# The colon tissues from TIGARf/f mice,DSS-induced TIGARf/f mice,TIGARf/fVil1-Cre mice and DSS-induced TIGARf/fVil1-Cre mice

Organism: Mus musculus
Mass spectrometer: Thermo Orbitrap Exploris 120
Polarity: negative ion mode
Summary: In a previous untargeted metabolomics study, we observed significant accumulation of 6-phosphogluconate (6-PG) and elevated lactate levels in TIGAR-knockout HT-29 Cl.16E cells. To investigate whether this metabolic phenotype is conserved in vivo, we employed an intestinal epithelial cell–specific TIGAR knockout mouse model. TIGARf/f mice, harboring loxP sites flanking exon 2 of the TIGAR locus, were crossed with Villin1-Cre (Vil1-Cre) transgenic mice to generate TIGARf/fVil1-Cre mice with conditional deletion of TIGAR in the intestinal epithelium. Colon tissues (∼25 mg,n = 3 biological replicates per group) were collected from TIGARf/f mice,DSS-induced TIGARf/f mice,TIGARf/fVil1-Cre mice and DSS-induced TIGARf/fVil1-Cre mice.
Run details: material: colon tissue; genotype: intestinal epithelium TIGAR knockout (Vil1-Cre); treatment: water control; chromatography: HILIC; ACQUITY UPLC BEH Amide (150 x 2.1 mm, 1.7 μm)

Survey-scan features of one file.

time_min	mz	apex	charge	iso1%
1.27	396.267	2.3e5	-	-
1.27	267.158	4.9e5	1	15
1.27	231.944	3.7e5	-	-
1.27	207.012	2.2e5	-	-
1.27	533.385	1.8e5	-	-
1.27	361.200	1.5e5	-	-
1.27	299.133	1.3e5	-	-
1.27	178.995	5.9e5	-	-
1.28	381.165	1.1e6	1	23
1.28	299.163	9.4e5	1	18
1.28	178.051	5.2e5	-	-
1.28	362.158	4.4e5	1	20
1.28	315.137	4.1e5	1	19
1.28	397.139	3.6e5	-	-
1.28	151.985	2.7e5	-	-
1.28	523.190	2.0e5	-	-
1.28	463.168	2.0e5	-	-
1.28	303.175	1.4e5	-	-
1.28	225.111	6.4e5	-	-
1.28	225.927	3.1e5	-	-
1.28	190.859	1.3e5	-	-
1.29	410.314	8.4e5	1	18
1.29	244.897	6.1e5	1	17
1.29	223.170	3.3e5	-	-
1.29	323.259	1.4e5	-	-
1.29	434.294	1.4e5	-	-
1.29	217.062	1.3e5	-	-
1.29	362.172	7.2e5	1	21
1.29	198.904	4.4e5	-	-
1.29	313.275	3.7e5	1	21
1.29	227.094	2.7e5	-	-
1.29	308.190	2.3e5	-	-
1.29	469.029	1.6e5	-	-
1.30	299.006	2.7e5	-	-
1.30	100.004	1.7e5	-	-
1.30	253.051	7.8e5	1	19
1.30	289.159	7.0e5	1	13
1.30	262.148	6.3e5	1	13
1.30	253.217	5.7e5	1	18
1.30	167.020	3.3e5	-	-
1.30	248.068	3.2e5	-	-
1.30	275.067	2.2e5	-	-
1.30	149.010	2.1e5	-	-
1.30	417.148	1.8e5	-	-
1.31	321.244	4.3e5	1	21
1.31	335.147	2.3e5	-	-
1.31	261.088	1.8e5	-	-
1.31	225.995	1.4e5	-	-
1.31	256.117	1.4e5	-	-
1.31	472.346	8.9e5	1	29
1.31	381.262	3.3e5	1	23
1.31	345.243	1.9e5	-	-
1.31	124.991	1.8e5	-	-
1.31	167.046	1.4e5	-	-
1.32	159.056	6.1e5	-	-
1.32	189.067	4.9e5	-	-
1.32	151.051	2.9e5	-	-
1.32	224.166	1.9e5	-	-
1.32	224.515	1.5e5	-	-
1.32	307.228	1.4e5	-	-
1.32	222.953	1.3e5	-	-
1.32	446.331	6.0e5	1	33
1.32	287.223	5.4e5	1	17
1.32	369.226	3.0e5	-	-
1.32	458.331	2.6e5	-	-
1.32	735.497	2.5e5	1	40
1.33	96.168	5.9e5	-	-
1.33	733.482	3.6e5	1	50
1.33	401.231	2.8e5	1	28
1.33	180.031	2.8e5	-	-
1.33	343.227	2.7e5	-	-
1.33	436.253	1.8e5	-	-
1.33	471.334	1.6e5	-	-
1.33	737.512	1.6e5	-	-
1.33	275.143	1.1e6	1	16
1.33	85.004	1.0e6	-	-
1.33	444.315	1.0e6	1	30
1.33	196.025	9.2e5	1	8
1.33	466.299	2.7e5	-	-
1.33	377.230	2.3e5	-	-
1.33	343.033	1.3e5	-	-
1.34	709.481	6.2e5	1	45
1.34	199.007	4.0e5	-	-
1.34	183.139	3.4e5	-	-
1.34	495.278	1.6e5	-	-
1.34	952.490	1.6e5	-	-
1.34	278.107	1.4e5	-	-
1.34	432.251	1.3e5	-	-
1.34	418.299	6.2e5	1	28
1.34	285.243	4.2e5	1	22
1.34	321.130	3.1e5	-	-
1.34	241.145	3.1e5	-	-
1.34	438.268	2.9e5	-	-
1.34	242.101	2.4e5	-	-
1.34	403.132	2.4e5	-	-
1.34	315.113	2.1e5	-	-
1.34	333.085	1.8e5	-	-
1.34	255.100	1.8e5	-	-
1.35	416.284	4.0e5	1	39
1.35	293.212	2.9e5	-	-
1.35	711.495	2.5e5	1	43
1.35	229.062	1.6e5	-	-
1.35	209.990	7.2e5	-	-
1.35	234.117	3.1e5	-	-
1.35	414.269	2.4e5	-	-
1.35	379.246	2.3e5	-	-
1.35	963.479	1.8e5	-	-
1.35	1030.510	1.6e5	1	77
1.35	224.056	1.4e5	-	-
1.36	432.221	8.7e5	-	-
1.36	96.279	7.6e5	-	-
1.36	412.253	7.6e5	1	28
1.36	235.170	4.5e5	-	-
1.36	925.520	4.4e5	1	49
1.36	96.392	4.0e5	-	-
1.36	234.041	3.9e5	-	-
1.36	685.481	3.5e5	1	52
1.36	340.202	3.1e5	-	-
1.36	252.124	2.6e5	-	-
1.36	96.503	2.5e5	-	-
1.36	683.465	2.1e5	-	-
1.36	417.322	2.0e5	-	-
1.36	165.030	1.9e5	-	-
1.36	447.134	1.9e5	-	-
1.36	397.222	1.8e5	-	-
1.36	96.616	1.7e5	-	-
1.36	767.521	1.4e5	-	-
1.36	167.144	1.4e5	-	-
1.36	98.025	1.3e5	-	-
1.36	472.271	1.3e5	-	-
1.36	514.350	1.3e5	-	-
1.36	134.895	8.1e5	-	-
1.36	839.486	6.7e5	1	61
1.36	923.506	5.2e5	1	55
1.36	179.035	4.5e5	-	-
1.36	93.501	4.3e5	-	-
1.36	276.051	4.0e5	-	-
1.36	267.124	3.9e5	-	-
1.36	470.325	3.7e5	-	-
1.36	169.123	3.6e5	-	-
1.36	93.725	3.4e5	-	-
1.36	950.470	2.7e5	1	63
1.36	160.991	2.7e5	-	-
1.36	442.291	2.4e5	-	-
1.36	93.613	2.2e5	-	-
1.36	486.319	2.2e5	-	-
1.36	499.358	1.9e5	-	-
1.36	260.056	1.7e5	-	-
1.36	93.837	1.6e5	-	-
1.36	553.284	1.5e5	-	-
1.36	470.256	1.4e5	-	-
1.36	191.181	1.3e5	-	-
1.36	93.949	1.3e5	-	-
1.36	135.895	1.3e5	-	-
1.36	899.505	8.7e5	1	59
1.36	90.834	8.3e5	-	-
1.36	901.520	8.0e5	1	39
1.36	91.058	5.6e5	-	-
1.36	160.041	4.8e5	-	-
1.36	281.212	4.4e5	-	-
1.36	90.946	4.2e5	-	-
1.36	203.087	3.8e5	-	-
1.36	549.379	3.7e5	1	36
1.36	353.230	3.3e5	-	-
1.36	241.181	3.1e5	-	-
1.36	91.170	3.0e5	-	-
1.36	227.165	2.9e5	-	-
1.36	461.377	2.6e5	-	-
1.36	1029.508	2.1e5	-	-
1.36	508.182	1.8e5	-	-
1.36	566.442	1.6e5	-	-
1.36	114.949	1.6e5	-	-
1.36	983.521	1.5e5	-	-
1.36	904.493	1.4e5	-	-
1.37	235.137	8.7e5	-	-
1.37	176.035	8.1e5	-	-
1.37	557.458	6.9e5	1	47
1.37	360.221	5.2e5	-	-
1.37	559.473	5.0e5	1	51
1.37	538.411	4.4e5	-	-
1.37	119.976	4.2e5	-	-
1.37	875.506	4.0e5	1	62
1.37	505.208	3.9e5	1	36
1.37	88.168	3.3e5	-	-
1.37	220.101	3.2e5	-	-
1.37	877.518	2.6e5	1	50
1.37	274.112	2.5e5	-	-
1.37	805.503	1.9e5	1	54
1.37	447.361	1.9e5	-	-
1.37	88.392	1.8e5	-	-
1.37	88.279	1.7e5	-	-
1.37	902.477	1.5e5	-	-
1.37	188.039	1.0e6	-	-
1.37	767.485	1.0e6	1	49
1.37	250.075	4.6e5	-	-
1.37	248.166	2.9e5	-	-
1.37	490.358	2.8e5	-	-
1.37	166.015	2.8e5	-	-
1.37	283.228	2.5e5	-	-
1.37	251.129	2.2e5	-	-
